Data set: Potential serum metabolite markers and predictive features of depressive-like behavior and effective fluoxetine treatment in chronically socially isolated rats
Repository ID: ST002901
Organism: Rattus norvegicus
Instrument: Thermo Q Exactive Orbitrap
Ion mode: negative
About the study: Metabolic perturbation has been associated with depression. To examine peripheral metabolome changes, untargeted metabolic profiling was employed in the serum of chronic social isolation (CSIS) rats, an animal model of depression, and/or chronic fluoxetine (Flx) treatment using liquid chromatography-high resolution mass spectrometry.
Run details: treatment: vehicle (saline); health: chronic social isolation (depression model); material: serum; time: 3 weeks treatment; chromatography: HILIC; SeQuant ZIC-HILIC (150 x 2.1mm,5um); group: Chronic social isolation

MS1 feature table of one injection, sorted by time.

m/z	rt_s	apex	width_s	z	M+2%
402.8667	1379	1.4e4	36	-	-
324.8504	1379	1.4e4	23	-	-
224.9092	1379	1.3e4	26	-	-
334.8633	1379	1.3e4	33	-	-
470.8537	1379	1.1e4	49	-	-
251.9450	1379	1.1e4	40	-	-
116.9658	1379	1.1e4	30	-	-
186.8983	1379	1.0e4	20	-	-
268.9348	1379	1.0e4	23	-	-
138.9081	1379	9.7e3	26	-	-
123.9032	1379	9.7e3	49	-	-
376.8123	1379	8.8e3	20	-	-
106.9448	1379	7.8e3	40	-	-
126.9371	1382	3.8e5	13	-	-
102.9499	1382	2.4e5	36	1	-
188.9339	1382	1.4e5	36	-	-
172.8686	1382	8.0e4	46	-	-
197.8904	1382	7.2e4	26	-	-
180.9005	1382	5.4e4	43	-	-
123.9477	1382	5.1e4	33	-	-
214.8806	1382	3.7e4	36	-	-
234.9549	1382	3.2e4	40	-	-
386.8411	1382	2.2e4	23	-	-
122.8955	1382	2.0e4	33	-	-
205.9398	1382	1.8e4	30	-	-
130.8763	1382	1.7e4	36	-	-
100.9545	1382	1.6e4	40	-	-
243.9130	1382	1.6e4	36	-	-
193.8776	1382	1.4e4	33	-	-
308.8632	1382	1.3e4	23	-	-
201.9272	1382	1.2e4	30	-	-
404.8457	1382	1.1e4	26	-	-
87.9261	1382	9.1e3	23	-	-
408.8226	1382	8.9e3	33	-	-
188.9499	1385	1.9e5	43	-	-
126.8823	1385	1.7e5	36	-	-
216.8944	1385	6.3e4	63	-	-
204.9446	1385	5.4e4	43	-	-
241.9164	1385	5.0e4	36	-	-
191.9294	1385	3.9e4	26	-	-
141.9136	1385	3.1e4	23	-	-
176.9259	1385	2.6e4	36	-	-
240.9112	1385	2.3e4	49	-	-
199.8875	1385	2.1e4	30	-	-
174.8658	1385	1.9e4	46	-	-
190.9201	1385	1.6e4	36	-	-
89.0075	1385	1.5e4	40	-	-
153.9010	1385	1.5e4	33	-	-
302.9419	1385	1.4e4	73	-	-
77.0156	1385	1.4e4	20	-	-
124.8868	1385	1.2e4	23	-	-
181.9313	1385	1.2e4	33	-	-
252.8087	1385	1.1e4	40	-	-
268.9520	1385	9.7e3	36	-	-
400.8875	1385	9.6e3	46	-	-
239.9006	1385	9.2e3	26	-	-
161.0274	1385	9.0e3	46	-	-
212.8819	1385	8.4e3	33	-	-
248.8872	1385	8.1e3	46	-	-
75.0090	1389	3.2e5	13	-	-
210.8678	1389	1.4e4	53	-	-
186.9546	1389	1.0e4	63	-	-
254.8057	1389	9.9e3	53	-	-
224.9264	1389	9.0e3	76	-	-
105.9371	1389	7.6e3	26	-	-
89.0474	1392	6.7e4	53	-	-
121.9145	1392	1.0e4	185	-	-
206.9732	1395	1.9e4	317	-	-
130.9848	1395	1.0e4	145	-	-
116.9085	1398	2.6e5	23	-	-
324.9238	1398	1.8e4	218	-	-
122.8996	1398	1.1e4	135	-	-
179.9248	1398	9.4e3	30	-	-
118.0061	1398	7.5e3	59	-	-
114.0572	1398	7.5e3	40	-	-
61.9883	1402	4.7e5	46	-	-
129.0570	1402	3.5e5	36	-	-
118.9054	1402	2.8e5	33	-	-
162.8950	1402	3.8e4	482	-	-
94.9728	1402	2.9e4	505	-	-
115.0221	1402	2.0e4	215	-	-
300.9627	1402	1.9e4	79	-	-
157.0879	1402	1.1e4	307	-	-
229.9373	1402	9.2e3	73	-	-
185.0130	1402	8.4e3	145	-	-
163.8738	1402	8.3e3	49	-	-
185.0827	1402	7.9e3	195	-	-
75.0089	1405	3.4e5	33	-	-
112.9911	1405	1.4e4	59	-	-
394.8903	1405	1.0e4	112	-	-
251.0772	1405	7.7e3	49	-	-
118.0172	1405	7.7e3	53	-	-
128.9343	1408	3.1e5	215	-	-
89.0341	1408	3.3e4	33	-	-
221.0126	1408	1.3e4	132	-	-
263.0084	1408	8.0e3	119	-	-
172.0988	1408	7.7e3	305	-	-
89.0170	1418	2.7e4	26	-	-
77.0157	1418	1.3e4	73	-	-
187.0086	1418	7.6e3	239	-	-
